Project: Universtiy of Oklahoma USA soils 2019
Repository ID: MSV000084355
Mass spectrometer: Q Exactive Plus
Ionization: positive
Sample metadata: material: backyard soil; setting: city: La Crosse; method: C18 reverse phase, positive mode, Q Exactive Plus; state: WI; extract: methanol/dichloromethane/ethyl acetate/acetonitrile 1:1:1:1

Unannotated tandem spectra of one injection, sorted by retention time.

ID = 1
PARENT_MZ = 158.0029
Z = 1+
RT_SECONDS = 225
{125.0025, 100}
{97.0079, 63}
{106.9921, 57}
{78.9975, 23}
{148.0184, 9}
{130.0079, 8}
{120.0236, 6}
{56.9655, 5}
{158.0029, 3}

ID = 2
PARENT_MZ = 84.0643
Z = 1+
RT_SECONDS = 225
{56.0502, 100}
{57.0706, 4}

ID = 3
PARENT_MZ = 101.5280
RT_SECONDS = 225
{56.9655, 100}
{79.0183, 58}
{70.0131, 20}
{88.0235, 16}

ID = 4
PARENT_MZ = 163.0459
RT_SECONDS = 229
{140.0297, 100}
{139.9821, 51}
{163.0457, 48}
{116.9663, 28}
{80.9455, 16}
{122.0195, 7}
{84.9602, 7}
{138.0339, 7}
{98.9560, 6}
{105.0338, 3}

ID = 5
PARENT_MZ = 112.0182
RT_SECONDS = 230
{89.0024, 100}
{77.0133, 87}
{56.9655, 62}
{98.0076, 51}
{61.0403, 30}
{68.0080, 28}
{86.0184, 25}
{70.9424, 17}
{70.0656, 6}
{88.0046, 6}

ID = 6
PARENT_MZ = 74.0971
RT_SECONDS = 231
{74.0970, 100}
{56.0502, 34}
{57.0342, 14}
{57.0706, 4}

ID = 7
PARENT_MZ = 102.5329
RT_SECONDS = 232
{56.9655, 100}
{79.0184, 47}
{88.0235, 21}
{70.0132, 12}

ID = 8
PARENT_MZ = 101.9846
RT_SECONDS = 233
{56.9655, 100}
{79.0183, 58}
{88.0235, 26}
{70.0131, 14}

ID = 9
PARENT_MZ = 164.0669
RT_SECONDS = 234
{100.0246, 100}
{141.0247, 42}
{118.0349, 23}
{82.0143, 16}
{123.0405, 15}
{140.9825, 10}
{140.0299, 7}
{164.0693, 3}

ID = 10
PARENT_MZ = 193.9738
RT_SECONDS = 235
{135.0440, 100}
{58.0658, 25}
{107.0493, 17}

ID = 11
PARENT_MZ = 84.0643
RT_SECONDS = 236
{56.0502, 100}
{67.0551, 3}

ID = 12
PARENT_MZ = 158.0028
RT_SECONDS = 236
{125.0025, 100}
{97.0079, 68}
{106.9921, 58}
{78.9975, 24}
{130.0080, 10}
{148.0184, 9}
{120.0237, 5}
{56.9655, 3}

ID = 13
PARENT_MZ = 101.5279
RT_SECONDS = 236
{56.9655, 100}
{79.0183, 54}
{70.0131, 19}
{88.0235, 15}

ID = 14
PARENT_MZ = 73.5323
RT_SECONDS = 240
{56.0502, 100}
{57.0342, 27}
{71.5141, 6}
{56.7610, 5}
{63.0327, 4}
{59.9436, 4}
{50.7011, 4}

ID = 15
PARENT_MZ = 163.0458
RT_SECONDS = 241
{140.0298, 100}
{163.0458, 53}
{139.9821, 44}
{116.9663, 24}
{80.9455, 14}
{84.9601, 8}
{138.0340, 7}
{122.0191, 7}
{98.9559, 6}

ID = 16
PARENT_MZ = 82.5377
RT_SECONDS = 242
{56.9656, 100}
{55.0551, 90}
{71.0299, 83}
{64.9369, 19}

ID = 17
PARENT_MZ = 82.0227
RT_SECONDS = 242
{56.9655, 100}
{79.0184, 5}

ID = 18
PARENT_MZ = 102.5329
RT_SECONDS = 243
{56.9655, 100}
{79.0184, 45}
{88.0236, 22}
{70.0132, 9}

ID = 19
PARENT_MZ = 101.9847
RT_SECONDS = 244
{56.9655, 100}
{79.0184, 55}
{88.0235, 26}
{70.0131, 14}

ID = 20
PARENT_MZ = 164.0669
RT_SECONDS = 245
{100.0247, 100}
{141.0248, 43}
{118.0349, 24}
{82.0141, 20}
{123.0405, 15}
{140.9825, 7}
{140.0296, 7}
{141.0510, 3}

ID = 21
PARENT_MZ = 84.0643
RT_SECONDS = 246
{56.0502, 100}
{69.0578, 3}

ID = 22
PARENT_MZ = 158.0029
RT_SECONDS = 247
{125.0026, 100}
{97.0079, 70}
{106.9922, 56}
{78.9976, 22}
{148.0184, 11}
{130.0079, 10}
{120.0236, 6}
{56.9656, 5}
{158.0030, 4}
{112.1123, 4}
{112.0758, 3}

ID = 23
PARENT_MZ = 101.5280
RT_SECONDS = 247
{56.9655, 100}
{79.0184, 53}
{70.0131, 19}
{88.0236, 16}

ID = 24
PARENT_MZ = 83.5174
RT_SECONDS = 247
{56.0501, 100}
{72.2967, 21}
{72.6311, 14}
{67.6717, 12}
{75.1824, 12}
{68.5002, 12}
{71.1198, 11}

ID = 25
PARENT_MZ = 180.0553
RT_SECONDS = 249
{56.9655, 100}
{97.9917, 31}
{174.9848, 23}
{116.0021, 16}
{54.0346, 5}
{139.0176, 4}
{156.9737, 3}

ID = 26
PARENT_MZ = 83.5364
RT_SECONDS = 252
{56.0502, 100}
{59.9406, 13}
{55.0546, 13}

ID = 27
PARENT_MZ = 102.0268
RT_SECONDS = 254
{56.9655, 100}
{79.0183, 50}
{88.0235, 25}
{70.0131, 16}

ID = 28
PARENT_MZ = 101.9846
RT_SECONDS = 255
{56.9655, 100}
{79.0183, 48}
{88.0235, 23}
{70.0131, 13}

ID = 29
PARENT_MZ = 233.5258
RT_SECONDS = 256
{188.0229, 100}
{84.9601, 68}
{103.0069, 48}
{210.9504, 36}
{121.0171, 27}
{56.9654, 24}
{211.0384, 22}
{170.0123, 22}
{206.0336, 21}
{125.9864, 19}
{228.9607, 13}
{143.9966, 12}
{107.9758, 11}
{84.9965, 10}
{102.9703, 8}
{144.0323, 4}
{177.9517, 3}
{193.0271, 3}
{88.9529, 3}

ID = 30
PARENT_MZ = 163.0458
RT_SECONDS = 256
{140.0297, 100}
{163.0457, 56}
{139.9821, 40}
{116.9663, 24}
{80.9456, 13}
{138.0341, 8}
{122.0191, 7}
{84.9602, 6}
{98.9561, 5}
{145.0652, 4}
{117.0700, 4}
{105.0337, 4}
